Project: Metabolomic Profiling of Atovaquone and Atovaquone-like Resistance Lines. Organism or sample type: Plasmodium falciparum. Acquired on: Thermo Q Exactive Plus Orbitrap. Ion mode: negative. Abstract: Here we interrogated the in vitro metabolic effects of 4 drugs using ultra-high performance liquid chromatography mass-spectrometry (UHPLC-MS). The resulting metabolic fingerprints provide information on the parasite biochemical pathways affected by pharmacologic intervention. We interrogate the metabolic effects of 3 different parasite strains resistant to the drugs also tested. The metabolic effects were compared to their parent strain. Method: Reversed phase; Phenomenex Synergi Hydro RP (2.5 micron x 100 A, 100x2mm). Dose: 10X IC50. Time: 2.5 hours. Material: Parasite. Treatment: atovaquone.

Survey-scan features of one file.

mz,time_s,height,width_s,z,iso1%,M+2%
398.061,874,1.3e5,6,-,-,-
159.124,875,1.6e5,8,-,-,-
237.074,875,1.4e5,7,-,-,-
122.033,875,9.4e4,8,-,-,-
198.114,876,3.2e5,48,-,-,-
652.193,876,1.3e5,7,1,23,-
159.117,876,1.4e5,6,-,-,-
356.147,876,9.5e4,8,-,-,-
171.012,877,9.5e4,8,-,-,-
327.179,877,4.2e5,6,1,17,-
231.087,877,1.4e5,10,-,-,-
432.333,877,1.2e5,7,-,-,-
189.094,878,2.2e5,8,-,-,-
313.183,878,1.8e5,7,-,-,-
670.329,878,1.6e5,6,2,52,-
313.163,878,1.6e5,5,-,-,-
303.076,878,1.3e5,6,-,-,-
213.075,878,1.2e5,6,-,-,-
196.134,878,1.1e5,15,-,-,-
309.093,878,1.0e5,6,-,-,-
258.135,879,1.6e5,48,-,-,-
250.115,879,1.4e5,9,-,-,-
245.120,879,9.6e4,8,-,-,-
384.240,879,9.3e4,13,-,-,-
291.181,880,4.7e5,6,1,15,-
251.111,880,2.7e5,9,1,9,-
191.090,880,2.2e5,9,-,-,-
259.166,880,1.2e5,12,-,-,-
143.108,880,4.0e5,10,1,9,33
316.213,880,1.8e5,13,1,19,-
389.266,880,1.7e5,8,1,24,-
344.208,880,1.5e5,9,-,-,-
279.148,880,1.1e5,8,-,-,-
285.255,880,1.0e5,9,-,-,-
188.101,880,9.2e4,16,-,-,-
274.166,881,4.8e5,13,-,-,-
224.129,881,2.5e5,9,1,13,-
226.070,881,2.1e5,8,-,-,-
403.282,881,1.9e5,13,1,23,-
238.072,882,2.3e5,6,-,-,-
294.170,882,1.1e5,9,-,-,-
341.080,882,1.0e5,8,-,-,-
402.250,883,1.5e5,21,1,22,-
333.192,883,1.1e5,20,-,-,-
344.183,883,1.5e5,8,-,-,-
111.082,884,6.2e5,19,-,-,-
258.098,884,3.9e5,7,1,13,-
242.213,884,2.7e5,15,1,15,-
204.124,884,9.2e4,16,-,-,-
225.113,885,5.3e5,8,1,13,-
203.092,885,1.4e5,8,-,-,-
442.208,886,5.8e5,8,1,26,-
188.093,886,1.7e5,16,-,-,-
493.094,886,1.6e5,5,2,43,-
254.067,886,1.5e5,6,-,-,-
357.227,886,9.4e4,3,-,-,-
357.086,886,2.0e5,4,1,21,-
632.095,886,1.6e5,8,1,31,-
495.223,886,1.3e5,6,-,-,-
529.125,887,9.7e4,8,-,-,-
395.111,887,5.2e5,9,-,-,-
401.182,887,4.4e5,8,1,22,-
584.381,887,3.1e5,8,1,40,-
455.229,887,3.0e5,8,1,22,-
323.131,887,2.8e5,10,1,25,-
287.125,887,1.7e5,6,-,-,-
387.166,887,1.7e5,6,-,-,-
421.162,887,1.6e5,6,-,-,-
315.544,887,1.3e5,6,-,-,-
901.404,887,1.1e5,5,-,-,-
512.323,888,4.3e5,8,1,30,-
595.276,888,4.3e5,6,1,33,10
602.265,888,2.9e5,6,-,-,-
369.189,888,2.8e5,5,1,18,-
163.061,888,2.5e5,8,-,-,-
179.472,888,1.9e5,7,-,-,-
123.009,888,1.9e5,8,-,-,-
379.137,888,1.7e5,10,1,25,-
464.615,888,1.5e5,5,-,-,-
305.551,888,9.9e4,6,-,-,-
473.239,889,5.2e5,5,1,25,-
655.298,889,2.7e5,6,1,42,-
536.236,889,1.9e5,6,-,-,-
440.162,889,1.6e5,7,-,-,-
485.097,889,9.1e4,8,-,-,-
217.072,890,2.2e5,16,-,-,-
487.218,890,1.9e5,5,-,-,-
399.166,890,1.1e5,6,-,-,-
453.213,890,3.1e5,8,1,23,-
469.208,890,1.4e5,5,1,29,-
538.266,890,1.0e5,5,-,-,-
171.085,891,5.6e5,2,-,-,-
457.208,891,2.5e5,5,1,23,-
390.286,891,1.0e5,8,-,-,-
468.224,892,4.0e5,5,1,24,-
125.061,892,1.5e5,9,-,-,-
229.108,892,1.0e5,13,-,-,-
498.087,893,1.6e5,8,2,47,-
306.077,893,1.4e5,15,-,-,-
180.034,893,2.1e5,7,-,-,-
